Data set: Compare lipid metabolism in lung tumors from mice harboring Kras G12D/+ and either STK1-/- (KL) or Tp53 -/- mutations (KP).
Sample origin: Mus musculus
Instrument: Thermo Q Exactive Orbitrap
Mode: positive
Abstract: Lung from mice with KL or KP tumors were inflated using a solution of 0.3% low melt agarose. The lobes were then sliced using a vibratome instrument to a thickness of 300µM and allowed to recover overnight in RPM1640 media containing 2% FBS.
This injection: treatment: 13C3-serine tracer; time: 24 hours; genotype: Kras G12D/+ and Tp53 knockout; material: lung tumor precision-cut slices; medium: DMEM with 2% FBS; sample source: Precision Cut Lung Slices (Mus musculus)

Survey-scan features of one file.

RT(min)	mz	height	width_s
16.59	848.753	3.7e6	11
16.59	1476.996	2.8e6	10
16.59	862.750	1.8e6	8
16.59	1003.834	1.6e6	19
16.59	944.819	1.1e6	19
16.59	625.519	9.2e5	19
16.59	770.715	7.4e5	12
16.59	979.770	7.1e5	4
16.60	1455.014	4.5e6	12
16.60	909.823	2.9e6	23
16.60	859.791	2.8e6	16
16.60	884.771	1.4e6	14
16.60	1788.508	1.2e6	15
16.60	921.862	9.6e5	16
16.60	809.732	7.2e5	15
16.61	768.707	3.1e6	12
16.61	670.634	1.1e6	6
16.62	931.805	2.7e6	17
16.62	1152.857	8.0e5	9
16.62	1471.038	5.9e6	11
16.62	1129.316	4.3e6	6
16.62	783.757	9.9e5	9
16.62	885.773	7.4e5	16
16.62	1004.835	7.1e5	14
16.63	905.807	5.1e6	20
16.63	771.717	4.3e6	13
16.63	1128.316	3.6e6	6
16.63	1475.993	2.9e6	13
16.63	746.681	2.2e6	20
16.63	1782.547	1.3e6	11
16.63	779.745	1.2e6	8
16.63	993.733	1.0e6	20
16.63	635.597	9.2e5	8
16.63	1791.518	8.4e5	7
16.63	1785.559	7.3e5	10
16.63	841.767	7.2e5	15
16.63	785.765	7.2e5	10
16.64	943.816	2.1e6	15
16.64	778.742	8.2e5	7
16.64	777.737	7.9e5	9
16.65	603.535	1.2e6	17
16.66	1787.505	1.1e6	16
16.67	881.760	1.0e6	17
16.68	900.746	3.5e6	21
16.68	769.711	1.8e6	12
16.69	546.524	3.1e6	6
16.69	529.498	3.0e6	7
16.69	932.810	1.6e6	19
16.70	919.715	3.7e6	27
16.70	929.798	1.1e6	10
16.70	809.490	8.4e5	7
16.71	597.487	1.0e6	16
16.71	967.819	9.9e5	6
16.71	933.813	7.8e5	19
16.72	854.759	7.7e6	35
16.72	979.762	1.6e6	16
16.72	875.657	8.7e5	42
16.73	977.757	5.4e6	16
16.73	996.741	1.0e6	13
16.74	628.623	1.2e6	7
16.75	980.765	4.3e6	16
16.75	896.761	3.2e6	16
16.75	920.719	2.6e6	25
16.75	940.810	2.1e6	30
16.75	976.737	1.9e6	16
16.75	593.586	1.3e6	7
16.76	855.762	4.5e6	52
16.76	978.759	3.9e6	18
16.76	784.644	1.5e6	9
16.76	611.597	1.1e6	7
16.76	994.732	1.1e6	16
16.76	594.590	8.1e5	7
16.77	840.765	1.0e6	6
16.77	997.743	7.3e5	13
16.78	978.826	3.9e6	22
16.78	696.649	1.9e6	13
16.79	863.691	3.4e6	11
16.80	710.629	1.7e6	16
16.80	908.819	1.1e6	11
16.81	785.648	1.0e6	9
16.81	697.653	8.2e5	11
16.81	1764.509	7.8e5	17
16.82	682.698	7.5e6	9
16.82	881.721	5.8e6	12
16.82	956.865	2.2e6	24
16.82	661.613	1.3e6	16
16.82	1759.553	7.5e5	15
16.82	864.695	2.3e6	12
16.82	973.723	1.3e6	19
16.82	724.717	8.6e5	9
16.83	681.695	8.2e6	8
16.83	908.853	1.1e6	20
16.83	711.632	8.1e5	16
16.83	888.765	7.9e5	20
16.83	989.929	7.5e5	16
16.84	880.718	7.6e6	12
16.84	982.774	1.2e6	15
16.84	959.745	8.9e5	16
16.85	1763.504	8.4e5	16
16.86	882.725	1.8e6	12
16.86	957.799	1.7e6	15
16.86	1758.549	8.0e5	13
16.88	1480.027	2.5e6	11
16.89	1021.796	3.8e6	13
16.89	1497.053	2.8e6	10
16.89	1502.009	1.7e6	10
16.89	1765.509	7.4e5	4
16.89	906.848	5.5e6	32
16.90	1018.785	2.9e6	12
16.90	912.800	2.5e6	32
16.90	627.534	2.2e6	13
16.91	1048.834	7.1e5	18
16.92	1481.031	2.3e6	10
16.92	930.791	1.1e6	15
16.92	1504.016	7.9e5	10
16.93	642.618	9.1e5	17
16.94	843.808	2.6e6	16
16.95	806.723	8.1e5	11
16.96	505.498	8.4e5	8
16.96	1104.858	7.2e5	9
16.96	522.524	9.6e5	8
16.97	674.680	2.1e6	8
16.98	830.759	4.5e6	21
16.98	692.691	2.5e6	8
16.98	725.694	1.1e6	14
16.98	964.868	7.3e5	6
16.99	972.783	7.4e6	12
16.99	937.845	1.5e6	18
16.99	932.828	1.5e6	13
16.99	918.815	8.1e5	17
17.00	936.840	1.3e6	20
17.00	920.820	1.1e6	20
17.00	846.757	8.1e5	19
17.03	647.573	1.9e6	17
17.03	861.773	8.7e5	18
17.04	939.852	1.2e6	17
17.04	935.837	1.0e6	21
17.04	581.532	8.5e5	17
17.04	1421.023	7.1e5	12
17.05	578.512	2.4e6	21
17.05	760.644	1.5e6	12
17.05	926.722	1.4e6	9
17.07	1742.515	1.4e6	16
17.07	961.845	7.4e5	19
17.08	898.726	4.5e6	23
17.08	896.719	3.1e6	26
17.08	916.809	2.5e6	28
17.08	604.529	2.5e6	16
17.08	1739.506	1.9e6	17
17.08	1732.542	1.5e6	16
17.08	923.709	8.4e5	15
17.09	887.828	6.3e6	23
17.09	884.757	4.1e6	23
17.09	891.841	3.3e6	21
17.09	1734.549	2.3e6	16
17.09	857.761	2.0e6	10
17.09	955.823	1.5e6	17
17.09	834.791	1.3e6	17
17.09	921.823	1.0e6	14
17.09	810.660	7.8e5	8
17.10	931.825	2.9e6	19
17.10	722.665	1.8e6	13
17.10	576.507	1.7e6	18
17.11	882.811	3.9e6	25
17.11	1008.895	1.4e6	21
17.11	1737.500	1.4e6	17
17.11	933.830	1.2e6	17
17.11	858.764	1.0e6	16
17.11	701.623	7.0e5	16
17.12	888.831	4.3e6	21
17.12	907.806	3.0e6	17
17.12	1735.552	2.3e6	17
17.12	885.759	1.0e6	21
17.12	888.799	9.6e5	4
17.12	687.628	7.3e5	13
17.13	889.835	5.7e6	24
17.13	895.715	5.0e6	23
17.13	860.771	1.4e6	19
17.13	835.750	7.7e5	10
17.14	883.814	5.5e6	21
17.14	881.747	4.9e6	24
17.14	575.503	4.1e6	23
17.14	1740.508	1.8e6	17
17.14	1731.538	1.7e6	9
17.14	897.721	1.3e6	14
17.15	885.822	6.2e6	23
17.15	1736.496	1.4e6	11
17.15	579.516	9.0e5	17
17.16	838.776	2.7e6	23
17.16	580.529	2.2e6	21
17.16	602.522	2.1e6	28
17.16	919.818	1.8e6	27
17.16	804.758	1.5e6	15
17.16	1009.898	1.1e6	30
17.16	549.487	9.4e5	7
17.17	736.645	5.1e6	11
17.17	840.765	1.0e6	5
17.17	813.787	9.2e5	13
17.17	847.808	7.6e5	5
17.18	688.602	4.3e6	16
